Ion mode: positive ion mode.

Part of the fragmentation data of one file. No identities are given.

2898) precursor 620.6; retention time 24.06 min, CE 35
mz: 354.8; 373.2; 436.3; 470.3; 471.0; 474.3; 492.0; 493.0; 510.8; 538.5; 546.0; 551.8; 556.4; 557.3; 560.2; 563.1; 575.3; 602.4; 603.3; 611.0; 612.0; 620.9
I(rel): 129; 125; 322; 153; 338; 137; 417; 687; 132; 126; 151; 145; 353; 179; 166; 119; 168; 999; 766; 209; 463; 117

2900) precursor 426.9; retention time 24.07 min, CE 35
mz: 214.9; 232.5; 240.8; 241.9; 258.8; 296.9; 298.0; 298.9; 307.0; 315.9; 316.7; 318.0; 345.0; 353.0; 359.1; 363.2; 370.9; 382.2; 408.3; 409.1; 410.1; 426.8
I(rel): 950; 254; 772; 110; 134; 142; 224; 371; 312; 88; 126; 96; 999; 95; 99; 102; 85; 192; 242; 203; 128; 117

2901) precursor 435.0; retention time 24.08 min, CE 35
mz: 307.0
I(rel): 999

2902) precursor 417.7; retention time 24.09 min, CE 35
mz: 175.0; 176.1; 204.8; 214.9; 231.8; 249.6; 254.2; 255.3; 289.1; 306.8; 329.1; 342.9; 345.0; 349.0; 353.9; 364.4; 388.8; 397.0; 399.3; 400.3; 407.9; 408.8
I(rel): 999; 498; 155; 206; 486; 233; 152; 256; 294; 159; 117; 396; 256; 118; 655; 154; 127; 189; 423; 646; 143; 206

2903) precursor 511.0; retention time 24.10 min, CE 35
mz: 299.0; 307.0; 324.9; 326.0; 344.9; 346.9; 361.0; 382.9; 400.4; 401.2; 418.9; 434.9; 436.0; 436.9; 447.2; 492.5; 493.3; 494.4; 501.3; 501.9; 502.7; 510.8
I(rel): 42; 257; 42; 95; 262; 99; 70; 380; 100; 42; 77; 110; 248; 999; 107; 108; 157; 77; 118; 196; 47; 45

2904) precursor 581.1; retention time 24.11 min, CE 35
mz: 307.1; 430.9; 452.3; 453.0; 470.7; 489.0; 499.8; 506.6; 508.4; 517.3; 562.7; 563.7; 564.5; 571.8; 572.6
I(rel): 35; 63; 21; 105; 49; 25; 57; 50; 196; 150; 109; 407; 59; 104; 999

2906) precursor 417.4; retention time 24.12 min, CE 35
mz: 174.9; 176.1; 204.8; 215.0; 231.8; 249.7; 254.3; 267.0; 286.9; 288.9; 296.9; 306.8; 342.9; 344.9; 352.3; 353.2; 353.9; 359.2; 360.4; 399.2; 400.2; 407.9
I(rel): 999; 307; 468; 322; 379; 328; 250; 185; 317; 345; 252; 283; 529; 511; 192; 217; 828; 194; 256; 583; 526; 365

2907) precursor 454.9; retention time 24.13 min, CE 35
mz: 243.0; 260.8; 269.9; 287.2; 287.8; 298.9; 327.0; 345.0; 346.1; 380.9; 390.9; 392.1; 436.4; 437.2; 446.1; 454.9
I(rel): 111; 26; 999; 36; 147; 28; 33; 73; 25; 24; 51; 28; 32; 24; 20; 25

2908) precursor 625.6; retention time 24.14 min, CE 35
mz: 265.1; 333.3; 334.2; 344.1; 345.3; 346.3; 433.3; 475.0; 476.0; 497.1; 498.0; 550.8; 556.9; 561.6; 562.5; 605.0; 606.9; 607.5; 608.5; 609.5; 616.3; 617.1
I(rel): 54; 52; 55; 83; 180; 111; 64; 185; 100; 234; 82; 89; 92; 136; 83; 72; 118; 417; 999; 80; 216; 74

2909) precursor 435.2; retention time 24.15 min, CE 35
mz: 306.9; 378.8
I(rel): 999; 25

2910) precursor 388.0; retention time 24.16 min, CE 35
mz: 238.0; 244.1; 258.0; 259.9; 275.9; 277.8; 311.7; 314.1; 323.7; 324.8; 329.6; 330.9; 342.9; 343.9; 345.1; 359.8; 360.9; 369.8; 370.5; 372.7; 379.2; 387.9
I(rel): 180; 362; 999; 700; 205; 833; 181; 330; 417; 880; 367; 252; 448; 190; 241; 368; 283; 471; 697; 271; 740; 615

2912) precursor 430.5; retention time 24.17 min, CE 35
mz: 244.8; 302.0; 303.1; 320.8; 342.0; 344.9; 346.0; 355.0; 356.1; 356.9; 358.9; 359.8; 362.1; 364.8; 366.2; 370.8; 373.0; 389.8; 412.2; 413.2; 421.0; 422.1
I(rel): 592; 706; 275; 221; 451; 470; 357; 505; 902; 325; 578; 999; 280; 279; 370; 406; 337; 293; 653; 362; 444; 361

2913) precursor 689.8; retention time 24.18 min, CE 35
mz: 539.1; 540.1; 561.0; 562.0; 583.5; 598.0; 599.0; 602.7; 614.9; 615.8; 616.7; 624.2; 625.7; 626.4; 627.3; 629.4; 645.4; 671.1; 672.1; 673.0; 680.0; 680.8
I(rel): 146; 292; 140; 269; 140; 250; 159; 164; 198; 294; 183; 130; 250; 203; 195; 365; 589; 765; 999; 126; 124; 317

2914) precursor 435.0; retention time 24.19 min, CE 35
mz: 307.1
I(rel): 999

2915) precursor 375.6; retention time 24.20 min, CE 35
mz: 224.0; 238.1; 240.1; 241.8; 242.9; 246.9; 249.0; 256.1; 270.0; 282.9; 300.9; 307.0; 308.0; 311.0; 312.2; 328.7; 330.0; 331.0; 332.1; 346.7; 356.9; 357.9
I(rel): 274; 38; 98; 153; 44; 57; 182; 53; 190; 125; 61; 999; 100; 834; 61; 125; 150; 78; 79; 129; 49; 45

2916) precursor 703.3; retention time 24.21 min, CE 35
mz: 306.9; 435.0; 517.9; 537.0; 553.0; 558.0; 575.0; 576.0; 610.9; 612.3; 613.1; 619.0; 628.7; 638.6; 639.5; 642.7; 646.2; 684.5; 685.4; 686.3; 693.7; 694.7
I(rel): 347; 388; 80; 67; 159; 102; 999; 182; 68; 77; 113; 114; 283; 89; 177; 156; 95; 406; 119; 66; 227; 82

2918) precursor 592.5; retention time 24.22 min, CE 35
mz: 216.1; 234.3; 315.0; 321.2; 341.4; 355.3; 373.4; 383.2; 390.4; 393.1; 408.3; 410.3; 411.2; 428.4; 446.2; 464.2; 465.0; 519.8; 521.4; 574.5; 582.9; 583.6
I(rel): 63; 134; 72; 210; 73; 214; 92; 62; 99; 63; 597; 148; 91; 235; 141; 105; 108; 65; 155; 999; 248; 768

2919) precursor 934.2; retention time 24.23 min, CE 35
mz: 631.2; 737.9; 743.2; 748.7; 763.5; 766.0; 777.8; 780.0; 800.1; 802.8; 806.1; 806.9; 807.6; 818.0; 863.6; 869.1; 870.4; 875.0; 909.0; 916.6; 917.4; 934.5
I(rel): 165; 267; 112; 248; 185; 113; 125; 95; 176; 97; 999; 148; 77; 101; 90; 89; 612; 94; 89; 320; 102; 149

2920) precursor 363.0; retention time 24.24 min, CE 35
mz: 177.8; 235.0; 243.1; 258.2; 270.9; 289.1; 295.0; 297.2; 299.3; 303.8; 304.5; 305.1; 306.9; 318.1; 321.0; 325.0; 335.1; 342.8; 345.0; 345.8; 354.5; 362.7
I(rel): 88; 179; 999; 201; 122; 660; 119; 134; 136; 290; 99; 147; 303; 86; 106; 262; 121; 174; 337; 193; 211; 803

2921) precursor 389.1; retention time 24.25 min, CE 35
mz: 204.8; 243.0; 261.1; 279.0; 296.0; 296.9; 307.1; 314.9; 317.1; 325.2; 329.0; 331.1; 332.3; 333.1; 344.2; 345.0; 346.9; 360.7; 371.0; 371.8; 380.4; 389.0
I(rel): 88; 447; 422; 109; 84; 115; 177; 767; 170; 156; 999; 95; 89; 170; 110; 88; 157; 178; 363; 98; 213; 137

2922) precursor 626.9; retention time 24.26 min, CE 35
mz: 427.4; 476.7; 498.2; 498.9; 516.9; 544.8; 551.7; 552.8; 553.8; 554.6; 558.4; 559.1; 562.4; 563.2; 569.1; 570.1; 582.6; 585.5; 608.8; 609.5; 617.4; 618.3
I(rel): 216; 624; 410; 999; 188; 194; 156; 301; 857; 400; 150; 290; 595; 285; 216; 161; 179; 215; 756; 881; 443; 919

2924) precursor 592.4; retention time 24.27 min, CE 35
mz: 234.1; 315.2; 321.4; 341.1; 355.2; 372.3; 390.3; 393.1; 408.3; 410.3; 411.3; 428.4; 443.0; 446.2; 464.2; 464.9; 482.5; 520.3; 521.3; 574.5; 583.2; 584.0
I(rel): 122; 59; 196; 95; 143; 66; 81; 61; 562; 162; 73; 166; 64; 126; 102; 122; 66; 59; 87; 999; 717; 424

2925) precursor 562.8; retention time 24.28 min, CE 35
mz: 413.0; 435.1; 480.6; 489.7; 498.3; 545.0; 553.8; 554.6
I(rel): 22; 20; 25; 42; 24; 246; 999; 200

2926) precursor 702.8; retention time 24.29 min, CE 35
mz: 307.1; 435.0; 535.7; 537.1; 553.1; 558.1; 573.1; 575.0; 588.0; 592.7; 616.6; 637.9; 638.8; 639.6; 642.3; 644.4; 660.6; 682.7; 684.0; 685.1; 693.1; 694.0
I(rel): 595; 463; 96; 82; 161; 251; 70; 999; 65; 142; 64; 61; 108; 134; 75; 82; 71; 100; 160; 390; 123; 118

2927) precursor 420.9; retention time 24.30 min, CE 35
mz: 303.9; 307.1; 311.0; 327.9; 329.2; 331.1; 345.0; 345.9; 347.0; 356.3; 357.5; 360.1; 361.0; 365.2; 377.0; 378.2; 394.9; 402.4; 403.1; 406.2; 411.2; 412.1
I(rel): 210; 553; 218; 263; 268; 247; 628; 442; 374; 561; 380; 201; 198; 223; 218; 314; 193; 599; 479; 207; 999; 575

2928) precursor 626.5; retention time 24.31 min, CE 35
mz: 475.9; 476.8; 490.1; 498.0; 499.0; 504.6; 517.0; 533.0; 545.0; 551.9; 553.7; 554.7; 557.8; 559.0; 562.1; 562.9; 565.7; 581.5; 607.8; 608.5; 609.4; 617.6
I(rel): 231; 185; 145; 543; 428; 135; 128; 187; 186; 284; 999; 168; 186; 235; 225; 596; 134; 126; 372; 556; 786; 989

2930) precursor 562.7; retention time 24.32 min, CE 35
mz: 489.7; 498.3; 545.1; 553.8; 554.5
I(rel): 41; 21; 227; 999; 125

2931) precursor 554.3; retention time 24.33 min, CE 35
mz: 226.9; 325.3; 340.2; 340.9; 355.3; 386.6; 404.5; 413.5; 426.2; 440.1; 449.0; 471.4; 479.8; 490.0; 493.5; 535.7; 536.4; 545.1
I(rel): 50; 40; 69; 26; 63; 23; 149; 415; 123; 53; 40; 103; 28; 156; 78; 84; 61; 999

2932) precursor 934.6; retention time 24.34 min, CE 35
mz: 468.2; 706.2; 722.9; 738.6; 746.3; 770.1; 784.7; 785.4; 798.0; 801.3; 806.0; 806.9; 809.1; 816.0; 831.8; 851.9; 862.8; 869.7; 890.7; 891.6; 916.5; 934.6
I(rel): 150; 167; 224; 276; 165; 190; 803; 118; 122; 194; 465; 999; 140; 117; 106; 148; 142; 458; 322; 238; 463; 469

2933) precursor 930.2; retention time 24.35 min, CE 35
mz: 472.0; 628.8; 653.2; 661.6; 764.0; 779.9; 780.5; 783.0; 797.1; 801.9; 804.1; 855.6; 856.8; 860.1; 862.3; 865.7; 868.3; 869.6; 885.5; 911.9; 912.6; 921.1
I(rel): 209; 174; 316; 279; 214; 399; 232; 332; 335; 999; 219; 472; 223; 250; 201; 345; 209; 346; 182; 595; 346; 207

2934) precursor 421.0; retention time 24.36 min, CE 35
mz: 271.0; 304.9; 307.0; 329.0; 330.0; 331.0; 344.9; 347.0; 356.1; 357.2; 364.8; 366.5; 376.1; 377.0; 378.3; 392.7; 394.7; 402.2; 403.0; 411.4; 412.5; 420.8
I(rel): 338; 230; 999; 313; 322; 661; 434; 509; 305; 459; 278; 215; 220; 411; 310; 261; 277; 680; 574; 977; 535; 408

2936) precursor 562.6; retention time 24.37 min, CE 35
mz: 489.5; 498.3; 544.9; 553.9
I(rel): 21; 25; 184; 999

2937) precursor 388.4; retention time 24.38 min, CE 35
mz: 257.9; 260.0; 260.9; 277.9; 307.0; 315.0; 324.1; 324.9; 329.0; 330.0; 331.1; 331.9; 333.0; 342.9; 346.7; 359.8; 360.9; 370.2; 371.2; 376.0; 378.6; 379.3
I(rel): 487; 486; 353; 405; 267; 999; 270; 631; 612; 278; 250; 218; 330; 422; 309; 322; 497; 325; 434; 214; 241; 224

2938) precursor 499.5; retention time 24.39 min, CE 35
mz: 313.8; 348.9; 370.9; 372.1; 388.7; 425.0; 435.8; 438.8; 481.2; 482.1; 490.2; 491.0
I(rel): 31; 40; 74; 23; 33; 51; 53; 20; 72; 32; 999; 201

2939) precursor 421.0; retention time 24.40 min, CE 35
mz: 209.0; 290.9; 306.9; 331.0; 345.0; 346.0; 347.1; 349.0; 358.0; 360.4; 363.9; 365.0; 366.1; 376.0; 377.0; 379.5; 392.9; 401.6; 402.3; 403.2; 411.3; 412.4
I(rel): 395; 284; 565; 686; 372; 556; 344; 286; 295; 375; 373; 603; 343; 345; 429; 298; 385; 338; 739; 898; 999; 581

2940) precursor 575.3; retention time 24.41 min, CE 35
mz: 289.1; 307.0; 390.0; 407.6; 424.9; 447.1; 448.1; 454.9; 456.9; 483.0; 492.8; 500.9; 501.8; 510.9; 513.0; 515.2; 518.9; 556.6; 557.4; 558.1; 565.8; 566.6
I(rel): 30; 999; 97; 32; 84; 382; 25; 89; 187; 68; 32; 215; 51; 81; 28; 70; 25; 68; 150; 533; 359; 151

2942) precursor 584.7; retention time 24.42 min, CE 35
mz: 307.0; 372.5; 373.2; 390.3; 399.7; 434.8; 455.0; 456.3; 457.0; 464.3; 474.7; 502.5; 509.9; 510.8; 511.7; 520.2; 521.0; 566.2; 567.3; 575.2; 576.2; 584.9
I(rel): 91; 23; 82; 23; 22; 351; 75; 103; 999; 24; 52; 22; 56; 97; 67; 88; 32; 61; 157; 253; 172; 39

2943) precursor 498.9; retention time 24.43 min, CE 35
mz: 370.8; 388.5; 425.0; 435.9; 453.3; 480.7; 489.3; 490.1; 490.9
I(rel): 68; 30; 25; 27; 22; 82; 442; 999; 36

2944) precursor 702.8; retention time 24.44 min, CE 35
mz: 307.2; 434.9; 535.9; 541.0; 553.0; 558.1; 573.1; 574.2; 575.1; 588.4; 592.7; 628.0; 629.0; 638.5; 639.5; 642.6; 683.8; 684.6; 685.3; 693.3; 694.0; 703.0
I(rel): 470; 581; 122; 70; 68; 178; 103; 186; 999; 69; 159; 102; 194; 224; 109; 158; 94; 213; 195; 127; 129; 83

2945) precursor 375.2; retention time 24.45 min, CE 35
mz: 223.8; 238.0; 240.0; 241.9; 243.3; 245.1; 246.9; 249.0; 264.8; 269.8; 282.9; 284.9; 301.1; 307.0; 311.0; 328.8; 330.0; 331.0; 346.9; 356.9; 357.8; 365.9
I(rel): 247; 52; 127; 150; 54; 54; 66; 142; 56; 169; 92; 41; 69; 999; 924; 182; 64; 99; 80; 44; 53; 52

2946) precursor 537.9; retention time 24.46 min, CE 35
mz: 281.1; 282.0; 283.1; 298.9; 299.8; 300.8; 307.2; 351.8; 352.8; 381.2; 409.0; 409.9; 462.9; 463.9; 474.0; 475.0; 477.3; 478.4; 519.4; 520.3; 528.6; 529.5
I(rel): 172; 160; 65; 228; 175; 84; 67; 89; 96; 77; 101; 351; 143; 114; 83; 125; 171; 91; 771; 999; 183; 106

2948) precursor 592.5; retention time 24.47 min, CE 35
mz: 321.2; 355.2; 372.3; 390.3; 408.2; 428.3; 443.1; 446.0; 463.7; 464.4; 465.1; 472.9; 482.5; 517.9; 528.2; 536.7; 550.6; 574.4; 575.5; 582.9; 583.7; 584.5
I(rel): 49; 74; 37; 62; 193; 44; 65; 44; 49; 40; 149; 44; 47; 37; 49; 46; 61; 383; 54; 508; 999; 57

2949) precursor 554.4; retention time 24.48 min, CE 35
mz: 227.1; 325.2; 340.3; 340.9; 355.3; 368.9; 404.3; 405.1; 413.6; 426.1; 440.1; 448.8; 471.5; 480.0; 490.0; 493.4; 494.3; 509.3; 535.8; 536.5; 545.2; 546.0
I(rel): 63; 34; 73; 36; 59; 40; 107; 48; 458; 98; 67; 50; 104; 38; 154; 24; 24; 20; 76; 51; 999; 41

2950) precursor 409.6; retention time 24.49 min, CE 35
mz: 207.8; 242.8; 260.0; 277.1; 282.1; 294.2; 295.3; 299.9; 335.2; 344.9; 345.9; 347.0; 349.9; 350.9; 351.8; 352.9; 354.9; 391.3; 392.3; 394.3; 400.3; 409.9
I(rel): 182; 141; 115; 159; 124; 688; 244; 139; 140; 184; 245; 181; 146; 137; 999; 116; 158; 218; 301; 133; 192; 156

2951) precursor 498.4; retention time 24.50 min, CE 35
mz: 370.0; 370.9; 480.3; 481.1; 489.7; 490.4
I(rel): 32; 30; 49; 24; 999; 67

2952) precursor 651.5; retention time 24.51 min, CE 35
mz: 346.1; 363.3; 458.3; 501.1; 523.1; 524.1; 560.0; 570.4; 571.4; 573.4; 580.4; 587.7; 588.5; 589.5; 606.5; 607.4; 632.6; 633.5; 634.4; 635.3; 642.3; 643.0
I(rel): 51; 322; 46; 42; 81; 63; 52; 56; 52; 43; 43; 57; 88; 48; 640; 204; 463; 999; 940; 46; 50; 47

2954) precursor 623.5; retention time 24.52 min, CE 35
mz: 175.1; 235.1; 257.2; 263.1; 274.3; 307.1; 321.2; 326.2; 332.3; 343.5; 344.2; 350.2; 361.3; 403.2; 420.3; 431.2; 434.9; 449.2; 495.1; 563.2; 605.4; 606.4
I(rel): 30; 85; 33; 92; 48; 67; 42; 74; 120; 58; 274; 70; 42; 98; 38; 156; 84; 26; 127; 44; 500; 999

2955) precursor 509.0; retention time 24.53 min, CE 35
mz: 307.2; 345.1; 381.0; 434.9; 490.8; 491.8; 500.2
I(rel): 21; 56; 55; 999; 23; 27; 69

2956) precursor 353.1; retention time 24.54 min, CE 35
mz: 201.9; 216.0; 218.6; 224.8; 226.0; 226.9; 229.0; 230.1; 242.8; 244.0; 244.7; 262.9; 279.1; 289.0; 296.0; 296.9; 314.9; 334.9; 336.0; 337.9; 344.7; 352.9
I(rel): 217; 158; 107; 999; 188; 421; 86; 98; 318; 128; 325; 224; 146; 460; 129; 888; 177; 314; 79; 97; 86; 80

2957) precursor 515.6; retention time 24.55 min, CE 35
mz: 158.1; 174.9; 208.0; 214.0; 225.1; 242.0; 257.2; 258.2; 271.2; 274.2; 278.2; 341.2; 365.0; 368.3; 382.2; 385.3; 387.0; 441.1; 473.3; 497.3; 498.4; 499.4
I(rel): 43; 369; 51; 48; 87; 281; 486; 63; 178; 129; 41; 149; 58; 73; 49; 76; 52; 57; 54; 234; 999; 215

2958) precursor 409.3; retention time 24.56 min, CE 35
mz: 207.6; 224.0; 243.0; 260.1; 276.3; 277.8; 280.9; 289.0; 294.2; 300.0; 335.0; 345.2; 346.1; 347.1; 350.4; 351.8; 352.9; 363.6; 368.7; 391.3; 392.2; 409.1
I(rel): 100; 68; 68; 95; 74; 120; 114; 79; 999; 116; 70; 130; 125; 82; 79; 778; 92; 65; 77; 201; 175; 96

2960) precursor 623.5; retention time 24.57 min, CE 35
mz: 175.1; 235.3; 257.2; 263.2; 274.2; 307.1; 321.3; 326.3; 332.3; 343.4; 344.3; 350.2; 361.3; 403.3; 420.3; 431.3; 435.0; 495.2; 553.5; 558.4; 605.4; 606.5
I(rel): 31; 68; 40; 93; 44; 85; 45; 78; 142; 45; 263; 82; 45; 71; 33; 149; 110; 143; 33; 35; 497; 999

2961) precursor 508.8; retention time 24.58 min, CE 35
mz: 214.8; 307.1; 345.1; 381.0; 434.8; 490.6; 500.1
I(rel): 21; 30; 72; 78; 999; 24; 82

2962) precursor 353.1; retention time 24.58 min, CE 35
mz: 171.8; 202.0; 216.0; 224.8; 225.9; 226.8; 228.9; 234.9; 242.8; 244.1; 244.9; 262.8; 278.8; 288.9; 289.9; 295.8; 296.8; 314.7; 334.9; 342.8; 344.1; 352.8
I(rel): 192; 191; 118; 978; 230; 498; 116; 108; 351; 109; 289; 184; 182; 662; 162; 130; 999; 214; 383; 145; 92; 155

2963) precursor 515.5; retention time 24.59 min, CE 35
mz: 157.9; 175.0; 208.0; 214.1; 225.0; 242.1; 257.1; 271.2; 274.2; 278.2; 341.3; 364.9; 367.1; 368.2; 382.4; 385.2; 386.9; 455.2; 473.3; 497.6; 498.4; 499.4
I(rel): 61; 423; 52; 48; 80; 321; 513; 210; 125; 43; 194; 61; 66; 80; 56; 66; 54; 44; 59; 422; 999; 52

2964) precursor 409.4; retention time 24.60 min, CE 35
mz: 207.9; 223.8; 277.9; 280.7; 294.2; 300.0; 334.9; 345.2; 345.9; 347.1; 349.1; 351.8; 352.9; 366.1; 368.8; 369.7; 373.1; 391.2; 392.2; 394.4; 399.8; 400.8
I(rel): 125; 102; 91; 120; 688; 100; 145; 224; 197; 104; 81; 999; 93; 87; 109; 107; 83; 238; 192; 142; 128; 97

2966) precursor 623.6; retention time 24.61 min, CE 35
mz: 175.1; 235.1; 257.2; 263.0; 274.2; 307.2; 321.3; 326.2; 332.1; 343.4; 344.2; 350.2; 361.3; 403.2; 420.4; 431.1; 434.9; 495.1; 558.5; 563.3; 605.5; 606.4
I(rel): 31; 63; 37; 83; 42; 64; 46; 65; 114; 36; 244; 55; 39; 95; 42; 131; 88; 119; 33; 34; 458; 999

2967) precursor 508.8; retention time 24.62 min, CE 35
mz: 214.9; 307.0; 345.0; 358.9; 381.0; 434.9; 490.5; 491.6; 500.2
I(rel): 25; 35; 87; 22; 90; 999; 33; 31; 70

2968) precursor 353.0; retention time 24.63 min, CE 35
mz: 171.7; 202.0; 216.1; 218.9; 224.7; 225.9; 226.8; 229.0; 230.2; 242.8; 244.0; 244.7; 263.1; 278.2; 278.9; 289.0; 296.8; 308.3; 314.7; 335.0; 342.9; 344.1
I(rel): 91; 184; 107; 157; 999; 136; 288; 87; 106; 351; 110; 292; 141; 91; 128; 626; 926; 128; 147; 259; 98; 98

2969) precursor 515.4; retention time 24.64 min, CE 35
mz: 158.0; 175.0; 208.0; 214.1; 225.0; 242.1; 257.1; 271.1; 274.2; 278.2; 306.2; 341.2; 365.0; 367.3; 368.2; 382.3; 385.4; 387.0; 440.9; 473.4; 497.6; 498.4
I(rel): 56; 341; 38; 43; 75; 268; 476; 198; 116; 39; 39; 158; 52; 45; 53; 56; 77; 39; 41; 56; 333; 999
